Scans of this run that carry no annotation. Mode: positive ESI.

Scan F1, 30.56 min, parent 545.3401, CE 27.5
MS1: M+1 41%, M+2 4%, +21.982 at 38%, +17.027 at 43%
strong (>30%): 363.1726 307.1098
medium (5-30%): 489.2771 479.2919 433.2156 423.2307 419.2361 367.1675 300.8981 251.0480 232.9108 226.9519 158.9643 90.9773
weak (<5%): 204.9542 178.9025 97.0063 57.0707

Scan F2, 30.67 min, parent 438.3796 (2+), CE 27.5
strong (>30%): 239.1494 133.0863 89.0604
medium (5-30%): 227.2010 216.9235 195.1234 177.1125 158.9645 151.0969 149.1177 107.9674 107.0708 97.0071 90.9773 80.9487 65.9332 65.9312
weak (<5%): 243.9423

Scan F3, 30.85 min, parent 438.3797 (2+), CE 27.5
strong (>30%): 239.1494 133.0863 89.0604
medium (5-30%): 216.9234 195.1234 177.1127 151.0966 149.1176 107.9673 107.0708 97.0085 90.9773 80.9486 65.9328 65.9309
weak (<5%): 227.2009 158.9644

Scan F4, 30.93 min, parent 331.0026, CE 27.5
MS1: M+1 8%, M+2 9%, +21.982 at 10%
strong (>30%): 98.9848
medium (5-30%): 178.9022 176.9895 174.9926 159.0420 80.9486 65.9645

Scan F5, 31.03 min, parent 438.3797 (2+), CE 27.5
strong (>30%): 239.1493 133.0863 89.0604
medium (5-30%): 216.9233 195.1230 177.1125 158.9645 151.0968 149.1174 107.0708 97.0066 90.9774 80.9485 65.9313
weak (<5%): 227.2012 107.9673

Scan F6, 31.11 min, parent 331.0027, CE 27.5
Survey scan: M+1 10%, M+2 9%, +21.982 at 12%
strong (>30%): 98.9848
medium (5-30%): 178.9023 176.9897 174.9927 159.0421 80.9486
weak (<5%): 65.9638

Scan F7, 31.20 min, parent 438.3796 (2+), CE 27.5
strong (>30%): 239.1494 133.0863 89.0604
medium (5-30%): 227.2006 216.9231 195.1233 177.1126 151.0969 149.1175 90.9772 80.9486 66.5723
weak (<5%): 226.9518 183.1752 158.9646 107.9674 107.0708

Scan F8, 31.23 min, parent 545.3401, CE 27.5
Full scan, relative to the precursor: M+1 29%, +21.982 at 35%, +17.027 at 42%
strong (>30%): 363.1725 307.1097
medium (5-30%): 489.2770 479.2932 433.2153 423.2301 419.2352 367.1677 300.8981 251.0471 232.9106 226.9520 158.9646 90.9773
weak (<5%): 272.9415 178.9025 57.0707

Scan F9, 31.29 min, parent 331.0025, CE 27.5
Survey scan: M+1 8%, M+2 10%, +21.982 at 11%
strong (>30%): 98.9848
medium (5-30%): 178.9023 176.9895 174.9926 159.0420 80.9486
weak (<5%): 65.9642

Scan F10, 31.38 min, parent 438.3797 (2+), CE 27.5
strong (>30%): 239.1494 133.0863 89.0604
medium (5-30%): 216.9230 195.1229 177.1126 158.9644 151.0970 149.1175 107.9673 107.0708 97.0064 90.9774 80.9485 66.1094
weak (<5%): 227.2012 226.9519 98.9194 66.1080 62.9826

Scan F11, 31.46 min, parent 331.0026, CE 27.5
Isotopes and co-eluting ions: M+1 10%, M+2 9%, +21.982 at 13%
strong (>30%): 98.9848
medium (5-30%): 178.9023 176.9897 174.9927 159.0420 80.9486
weak (<5%): 65.9634

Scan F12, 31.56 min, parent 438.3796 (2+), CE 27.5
strong (>30%): 239.1494 133.0863 89.0604
medium (5-30%): 216.9232 195.1233 177.1126 151.0970 149.1175 107.9673 107.0708 97.0081 90.9772 80.9486 65.9309 62.9826
weak (<5%): 158.9647

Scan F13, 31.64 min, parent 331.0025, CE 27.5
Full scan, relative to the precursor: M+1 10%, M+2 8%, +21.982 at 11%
strong (>30%): 98.9848
medium (5-30%): 178.9023 176.9896 174.9924 159.0421 80.9486
weak (<5%): 65.9648

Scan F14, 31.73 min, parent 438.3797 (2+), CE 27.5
strong (>30%): 239.1494 133.0863 89.0604
medium (5-30%): 216.9230 195.1234 177.1124 151.0967 149.1175 107.9673 107.0708 97.0069 90.9773 80.9485 65.9315
weak (<5%): 226.9518 158.9644

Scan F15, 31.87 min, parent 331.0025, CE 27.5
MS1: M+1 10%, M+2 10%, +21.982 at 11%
strong (>30%): 98.9848
medium (5-30%): 178.9022 176.9896 174.9925 159.0421 80.9486
weak (<5%): 100.9890

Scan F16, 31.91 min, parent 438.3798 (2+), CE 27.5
strong (>30%): 239.1494 133.0863 89.0604
medium (5-30%): 216.9231 195.1230 177.1126 151.0967 149.1177 107.9673 97.0078 90.9773 80.9486 65.9327 65.9307
weak (<5%): 226.9518 158.9644 107.0708

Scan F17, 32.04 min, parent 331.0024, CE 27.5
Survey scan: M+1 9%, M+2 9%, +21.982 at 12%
strong (>30%): 98.9847
medium (5-30%): 178.9022 176.9895 174.9925 159.0420 80.9486

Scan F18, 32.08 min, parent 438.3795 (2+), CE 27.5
strong (>30%): 239.1493 133.0863 89.0604
medium (5-30%): 216.9231 195.1228 177.1125 151.0969 149.1174 107.0709 90.9772 80.9485 66.5717
weak (<5%): 227.2006 158.9645 107.9673 97.0081

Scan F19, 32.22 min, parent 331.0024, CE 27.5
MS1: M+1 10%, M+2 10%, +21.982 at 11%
strong (>30%): 98.9848
medium (5-30%): 178.9023 176.9897 174.9925 159.0421 80.9486

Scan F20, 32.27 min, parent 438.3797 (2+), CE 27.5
strong (>30%): 239.1493 133.0863 89.0604
medium (5-30%): 216.9230 195.1231 177.1125 158.9644 151.0969 149.1176 107.9673 107.0708 90.9773 80.9486 66.4025
weak (<5%): 226.9517 97.0090 97.0058 66.4044

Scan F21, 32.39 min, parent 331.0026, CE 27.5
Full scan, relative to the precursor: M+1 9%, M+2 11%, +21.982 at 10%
strong (>30%): 98.9848
medium (5-30%): 178.9025 176.9897 174.9926 159.0421 80.9486
weak (<5%): 116.9953 100.9891 66.0643

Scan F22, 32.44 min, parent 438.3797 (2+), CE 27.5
strong (>30%): 239.1493 133.0863 89.0604
medium (5-30%): 216.9231 195.1231 177.1125 158.9644 151.0970 149.1176 107.9673 107.0708 97.0078 90.9773 80.9486 65.9321 65.9301
weak (<5%): 227.2010

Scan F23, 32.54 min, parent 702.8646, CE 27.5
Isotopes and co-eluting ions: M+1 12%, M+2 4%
strong (>30%): 226.9520
medium (5-30%): 362.9271 158.9644 90.9773
weak (<5%): 89.0605

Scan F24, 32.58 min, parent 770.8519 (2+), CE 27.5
strong (>30%): 226.9518
medium (5-30%): 430.9146 362.9269 294.9394 158.9644

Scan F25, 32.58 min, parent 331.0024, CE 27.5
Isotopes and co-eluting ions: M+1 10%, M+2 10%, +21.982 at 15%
strong (>30%): 98.9848
medium (5-30%): 176.9896 174.9927 159.0420
weak (<5%): 178.9024 97.0069 80.9486

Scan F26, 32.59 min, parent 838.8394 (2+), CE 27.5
strong (>30%): 362.9270 226.9519
medium (5-30%): 430.9148 294.9395 158.9644
weak (<5%): 498.9024

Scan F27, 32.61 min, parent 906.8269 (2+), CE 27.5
strong (>30%): 430.9147 362.9269 226.9519
medium (5-30%): 566.8898 498.9023 294.9395 158.9644

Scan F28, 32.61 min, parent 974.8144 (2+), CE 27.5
strong (>30%): 430.9148 362.9269 226.9518
medium (5-30%): 566.8898 498.9025 294.9394 158.9644
weak (<5%): 702.8643 634.8766

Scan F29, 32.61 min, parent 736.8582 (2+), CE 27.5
strong (>30%): 362.9269 226.9519
medium (5-30%): 498.9021 430.9147 294.9394 158.9644
weak (<5%): 566.8900

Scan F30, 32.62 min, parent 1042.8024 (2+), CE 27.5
strong (>30%): 430.9147 362.9269 226.9518
medium (5-30%): 702.8646 634.8771 566.8898 498.9023 294.9394 158.9643
weak (<5%): 770.8517

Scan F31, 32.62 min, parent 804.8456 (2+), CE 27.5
strong (>30%): 430.9147 362.9268 226.9518 158.9644
medium (5-30%): 566.8899 498.9024 294.9395
weak (<5%): 634.8776

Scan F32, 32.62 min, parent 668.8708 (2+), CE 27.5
strong (>30%): 362.9269 226.9519 158.9644
medium (5-30%): 430.9148 294.9394
weak (<5%): 97.0079

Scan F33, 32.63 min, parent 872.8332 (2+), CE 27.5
strong (>30%): 430.9147 362.9268 226.9518 158.9644
medium (5-30%): 702.8641 634.8771 566.8899 498.9023 294.9393

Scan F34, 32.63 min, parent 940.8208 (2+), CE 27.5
strong (>30%): 430.9148 362.9268 226.9519 158.9644
medium (5-30%): 770.8517 702.8646 634.8773 566.8899 498.9024 294.9394

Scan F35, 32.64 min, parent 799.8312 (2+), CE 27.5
strong (>30%): 226.9519 158.9644
medium (5-30%): 624.8493 556.8618 488.8738 430.9148 420.8857 362.9270 352.8981 294.9399 255.9782 216.9228
weak (<5%): 692.8386 566.8903 498.9033 198.9571

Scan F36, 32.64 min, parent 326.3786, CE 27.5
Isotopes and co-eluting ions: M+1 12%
strong (>30%): 326.3787 98.9848
medium (5-30%): 174.9926 159.0421
weak (<5%): 191.0294 74.0972 59.0499

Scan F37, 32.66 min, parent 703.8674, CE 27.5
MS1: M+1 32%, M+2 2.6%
strong (>30%): 227.9553 226.9519
medium (5-30%): 362.9270 159.9680 158.9644 97.0083 90.9773
weak (<5%): 363.9297

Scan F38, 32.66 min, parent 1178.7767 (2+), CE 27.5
strong (>30%): 498.9023 430.9147 362.9269 226.9518
medium (5-30%): 906.8279 838.8394 770.8513 702.8649 634.8771 566.8898 294.9394
weak (<5%): 974.8163

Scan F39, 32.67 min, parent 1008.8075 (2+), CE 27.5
strong (>30%): 430.9149 362.9268 226.9519 158.9644
medium (5-30%): 838.8398 770.8520 702.8648 634.8770 566.8903 498.9024 294.9397
weak (<5%): 906.8278

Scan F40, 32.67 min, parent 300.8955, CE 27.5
strong (>30%): 164.9209
medium (5-30%): 232.9084

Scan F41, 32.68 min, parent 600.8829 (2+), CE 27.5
strong (>30%): 226.9519 90.9773
medium (5-30%): 430.9151 362.9268 294.9394 229.0686 158.9643 133.0863 97.0079 89.0605
weak (<5%): 1196.4214 922.5292 789.2937 648.0125 587.5900 390.3991 220.3840 184.3264 177.1124 102.8670

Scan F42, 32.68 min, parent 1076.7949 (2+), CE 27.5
strong (>30%): 702.8646 430.9147 362.9269 226.9519 158.9644
medium (5-30%): 906.8266 838.8395 770.8521 634.8767 566.8900 498.9025 294.9403

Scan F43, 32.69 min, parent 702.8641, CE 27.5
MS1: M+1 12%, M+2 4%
strong (>30%): 226.9519
medium (5-30%): 362.9269 158.9644 90.9772

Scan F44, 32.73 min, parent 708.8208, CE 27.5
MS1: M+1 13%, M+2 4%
strong (>30%): 368.8829 300.8959 232.9081
medium (5-30%): 436.8711 232.8970 226.9523 97.0080 90.9773
weak (<5%): 427.0204 392.0120 158.9646 150.0306 106.9509 50.9827

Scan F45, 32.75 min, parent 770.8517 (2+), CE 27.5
strong (>30%): 226.9519
medium (5-30%): 430.9149 362.9269 294.9394 158.9644

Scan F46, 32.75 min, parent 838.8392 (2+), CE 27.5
strong (>30%): 430.9147 362.9269 226.9519
medium (5-30%): 294.9395 158.9644
weak (<5%): 566.8894 498.9023

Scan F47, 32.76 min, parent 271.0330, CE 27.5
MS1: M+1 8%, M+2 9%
strong (>30%): 159.0209 135.0032 97.0083
medium (5-30%): 247.0183 164.9506 137.1409 136.9947 135.9009 73.0292 57.0708

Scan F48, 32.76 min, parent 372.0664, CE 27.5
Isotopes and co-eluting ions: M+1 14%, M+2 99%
strong (>30%): 274.1882 174.9922 103.0396 98.9847 97.0086 97.0060 90.9771 89.0602

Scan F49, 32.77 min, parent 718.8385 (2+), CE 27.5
strong (>30%): 242.9260 226.9519
medium (5-30%): 378.9014 362.9274 310.9139 174.9383 106.9511
weak (<5%): 158.9645

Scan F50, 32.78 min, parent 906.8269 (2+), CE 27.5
strong (>30%): 430.9148 362.9270 226.9519
medium (5-30%): 498.9016 294.9395 158.9644
weak (<5%): 566.8900

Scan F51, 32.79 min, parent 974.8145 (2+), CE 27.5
strong (>30%): 430.9149 362.9270 226.9519
medium (5-30%): 566.8900 498.9023 294.9396 158.9644
weak (<5%): 634.8775

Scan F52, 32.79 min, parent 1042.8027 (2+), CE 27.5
strong (>30%): 430.9150 362.9270 226.9520
medium (5-30%): 634.8781 566.8891 498.9027 294.9398 158.9645
weak (<5%): 702.8649

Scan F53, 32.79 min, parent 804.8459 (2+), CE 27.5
strong (>30%): 430.9150 362.9270 226.9519 158.9645
medium (5-30%): 566.8901 498.9023 294.9402
weak (<5%): 229.0134 227.9550

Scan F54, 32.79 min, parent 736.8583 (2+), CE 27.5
strong (>30%): 362.9268 226.9519
medium (5-30%): 498.9023 430.9149 294.9395 158.9644
weak (<5%): 566.8887 228.7983

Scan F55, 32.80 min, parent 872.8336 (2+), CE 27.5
strong (>30%): 430.9147 362.9272 226.9519
medium (5-30%): 634.8782 566.8906 498.9028 294.9395 158.9644
weak (<5%): 770.8510 702.8665 228.8250

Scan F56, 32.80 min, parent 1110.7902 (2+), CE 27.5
strong (>30%): 430.9149 362.9272 226.9519
medium (5-30%): 770.8572 702.8649 634.8771 566.8902 498.9026 294.9396 158.9643
weak (<5%): 838.8427

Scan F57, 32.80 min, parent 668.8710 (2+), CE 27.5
strong (>30%): 226.9519 158.9644
medium (5-30%): 498.9030 430.9145 362.9276 97.0081
weak (<5%): 1270.3005 1038.0015 832.7440 808.1456 773.7980 757.9872 650.6028 619.3123 426.5175 294.9395 272.4033 260.7785 254.1402 207.5464 183.5516 97.0054

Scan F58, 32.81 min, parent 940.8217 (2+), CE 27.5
strong (>30%): 430.9144 362.9271 226.9518 158.9644
medium (5-30%): 770.8536 702.8663 634.8787 566.8900 498.9024 294.9400
weak (<5%): 1633.9011 1578.2511 1450.6598 1142.3956 751.2604 588.3838 525.4659 388.8695 365.2408 299.6172 228.8775 227.9548

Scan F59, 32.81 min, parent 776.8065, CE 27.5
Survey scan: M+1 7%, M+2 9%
strong (>30%): 368.8836 300.8959
medium (5-30%): 436.8722 232.9083 232.8978 226.9521 164.9209 158.9644 97.0068 90.9773
weak (<5%): 770.0010 739.4562 713.5195 235.9237 117.8345 109.0709 102.1399 89.0603 87.0061 69.9934 57.9107

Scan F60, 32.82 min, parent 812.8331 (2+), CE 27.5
strong (>30%): 430.9153 362.9269 242.9260 226.9517 158.9645
medium (5-30%): 1618.5564 1260.2297 722.3580 574.4413 566.8909 508.5288 498.9029 460.6260 446.8900 378.9010 310.9128 228.6993 208.7413 174.9382 141.4592
weak (<5%): 214.9360 177.8433

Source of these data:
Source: Homo sapiens
Acquired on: Thermo Q Exactive Orbitrap
Strain: TERT-hWA
Time: day 19
Material: Adipocyte spheroids
Extract: ACN phase
Treatment: adipogenic differentiation cocktail
Method: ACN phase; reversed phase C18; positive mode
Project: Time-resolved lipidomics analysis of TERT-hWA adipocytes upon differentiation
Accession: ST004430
